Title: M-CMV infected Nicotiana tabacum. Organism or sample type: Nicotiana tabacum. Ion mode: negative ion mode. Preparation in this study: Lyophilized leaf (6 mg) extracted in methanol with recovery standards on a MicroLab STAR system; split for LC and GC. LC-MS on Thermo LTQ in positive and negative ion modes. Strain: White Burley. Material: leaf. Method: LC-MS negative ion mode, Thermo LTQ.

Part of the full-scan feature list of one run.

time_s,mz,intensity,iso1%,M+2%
308,609.4,8.8e3,34,-
308,602.7,7.8e3,-,-
308,238.3,7.7e3,-,-
308,377.2,6.1e3,-,-
308,109.0,3.9e3,-,-
308,921.9,3.6e3,-,-
308,340.3,3.5e3,-,-
308,374.5,3.4e3,-,-
308,608.5,3.3e3,-,-
308,626.5,3.0e3,-,-
308,275.4,2.8e3,-,-
308,521.4,2.6e3,54,-
308,624.7,1.9e3,-,-
308,715.0,1.9e3,-,-
308,729.4,1.7e3,-,-
308,938.6,1.3e3,-,-
308,570.4,1.3e3,-,-
308,660.9,1.1e3,-,-
309,328.4,2.9e3,-,-
309,206.4,2.7e3,-,-
309,861.3,1.7e3,-,-
309,858.5,1.5e3,-,-
309,490.6,1.5e3,-,-
309,663.7,1.4e3,-,-
309,288.3,6.0e3,26,-
309,215.2,5.2e3,-,-
309,619.2,4.6e3,-,-
309,917.4,1.9e3,-,-
309,623.5,1.8e3,-,-
309,914.0,1.5e3,-,-
309,915.7,1.3e3,86,-
309,433.4,3.0e3,-,-
309,282.3,2.8e3,-,-
309,378.2,2.3e3,-,-
309,358.4,1.7e3,-,-
309,374.3,1.7e3,-,-
309,280.4,1.5e3,-,-
309,261.3,1.5e3,-,-
309,434.4,1.4e3,-,-
309,720.6,1.4e3,-,-
310,527.4,6.8e3,-,-
310,469.6,2.8e3,-,-
310,432.7,2.4e3,-,-
310,628.4,2.2e3,-,-
310,412.4,1.5e3,-,-
310,526.5,1.5e3,-,-
310,728.6,1.4e3,-,-
310,244.3,1.4e3,-,-
310,596.6,1.3e3,-,-
310,722.6,1.2e3,-,-
310,838.5,1.2e3,-,-
310,784.8,1.1e3,-,-
310,249.2,6.0e3,-,-
310,699.2,6.0e3,34,17
310,389.4,3.2e3,-,-
310,627.4,3.1e3,-,-
310,250.4,3.1e3,-,-
310,535.5,1.8e3,-,-
310,468.4,1.8e3,-,-
310,360.3,1.4e3,-,-
311,453.4,3.8e3,-,-
311,913.2,2.2e3,-,-
311,743.6,1.5e3,-,-
311,233.2,1.5e3,-,-
311,773.5,1.4e3,-,-
311,655.5,1.3e3,-,-
311,959.5,1.1e3,-,-
311,268.4,2.9e3,-,-
311,438.4,2.0e3,-,-
311,141.1,1.8e3,-,-
311,879.5,1.2e3,-,-
311,666.5,1.1e3,-,-
312,523.4,3.7e3,31,-
312,390.4,2.9e3,-,-
312,689.4,2.6e3,-,-
312,899.0,2.1e3,-,-
312,539.4,2.0e3,-,-
312,552.6,1.8e3,-,-
312,771.4,1.8e3,-,-
312,875.4,1.8e3,-,-
312,714.5,1.6e3,-,-
312,441.4,1.6e3,-,-
312,548.6,1.5e3,-,-
312,462.3,1.4e3,-,-
312,921.6,6.4e3,37,-
312,324.5,4.4e3,-,-
312,278.3,3.9e3,-,-
312,460.6,3.4e3,-,-
312,326.3,3.2e3,-,-
312,411.5,3.0e3,-,-
312,592.5,2.9e3,-,-
312,408.2,2.4e3,-,-
312,755.6,2.3e3,-,-
312,668.6,2.2e3,-,-
312,681.5,1.7e3,-,-
312,430.4,1.6e3,-,-
312,358.1,1.6e3,-,-
312,654.6,1.5e3,-,-
312,625.2,1.2e3,-,-
313,396.3,6.2e3,-,-
313,394.3,3.5e3,-,-
313,376.9,3.4e3,-,-
313,707.5,3.0e3,-,-
313,503.5,2.9e3,-,-
313,943.6,2.7e3,-,-
313,651.2,2.5e3,-,-
313,431.4,2.5e3,-,-
313,772.8,1.9e3,-,-
313,442.3,1.7e3,-,-
313,583.4,1.7e3,-,-
313,682.9,1.6e3,-,-
313,744.6,1.5e3,-,-
313,775.6,1.0e4,39,-
313,382.5,9.3e3,-,-
313,343.4,8.8e3,-,-
313,590.9,8.8e3,-,-
313,277.3,8.6e3,-,-
313,193.2,7.9e3,-,-
313,455.4,5.4e3,-,-
313,395.3,4.8e3,-,-
313,274.3,4.2e3,-,-
313,713.4,3.0e3,-,-
313,454.4,2.6e3,-,-
313,181.1,2.6e3,-,-
313,290.4,2.5e3,-,-
313,458.7,2.4e3,-,-
313,521.2,2.2e3,-,-
313,421.3,2.1e3,-,-
313,696.6,1.8e3,-,-
313,614.5,1.8e3,-,-
313,470.5,1.6e3,-,-
313,891.4,1.6e3,-,-
313,142.1,1.3e3,-,-
313,893.7,1.3e3,-,-
313,241.3,7.3e3,-,-
313,401.3,7.0e3,-,-
313,649.1,6.8e3,-,-
313,629.5,3.6e3,65,-
313,409.3,3.2e3,-,-
313,697.0,2.7e3,-,-
313,451.5,2.1e3,-,-
313,513.3,2.0e3,-,-
313,740.8,1.5e3,-,-
313,511.6,1.3e3,-,-
313,486.5,1.1e3,-,-
314,320.4,9.2e3,-,-
314,282.4,8.9e3,-,-
314,457.4,4.6e3,-,-
314,197.2,3.9e3,-,-
314,495.4,3.0e3,-,-
314,391.9,2.7e3,-,-
314,847.7,2.5e3,-,-
314,549.5,1.7e3,-,-
314,605.6,1.4e3,-,-
314,399.3,9.7e3,-,-
314,341.3,9.1e3,36,-
314,287.4,7.3e3,-,-
314,400.6,5.6e3,-,-
314,369.3,5.4e3,-,-
314,709.5,4.9e3,-,-
314,363.2,3.7e3,-,-
314,886.6,3.5e3,-,-
314,464.4,3.3e3,-,-
314,642.6,2.5e3,-,-
314,303.3,2.4e3,-,-
314,388.6,2.0e3,-,-
314,195.2,1.8e3,-,-
314,831.6,1.8e3,-,-
314,920.5,1.7e3,-,-
314,665.4,1.6e3,-,-
314,220.3,1.5e3,-,-
314,212.2,1.5e3,-,-
314,810.6,1.3e3,-,-
315,551.2,8.0e3,-,-
315,537.3,5.7e3,-,-
315,221.4,5.4e3,-,-
315,787.6,3.2e3,-,-
315,721.7,2.4e3,-,-
315,704.5,2.4e3,-,-
315,917.5,2.1e3,-,-
315,607.6,1.9e3,-,-
315,658.3,1.9e3,-,-
315,553.4,1.7e3,-,-
315,599.5,1.7e3,-,-
315,901.1,1.4e3,-,-
315,699.5,5.9e3,60,-
315,698.6,5.2e3,-,-
315,479.5,3.6e3,-,-
315,837.5,2.9e3,48,-
315,720.7,2.1e3,-,-
315,722.8,2.1e3,-,-
315,377.5,2.1e3,-,-
315,466.7,1.7e3,-,-
315,563.5,1.5e3,-,-
316,380.5,5.3e3,-,-
316,489.9,4.2e3,-,-
316,414.4,2.4e3,-,-
316,872.7,2.2e3,-,-
316,402.3,2.1e3,-,-
316,454.9,1.9e3,-,-
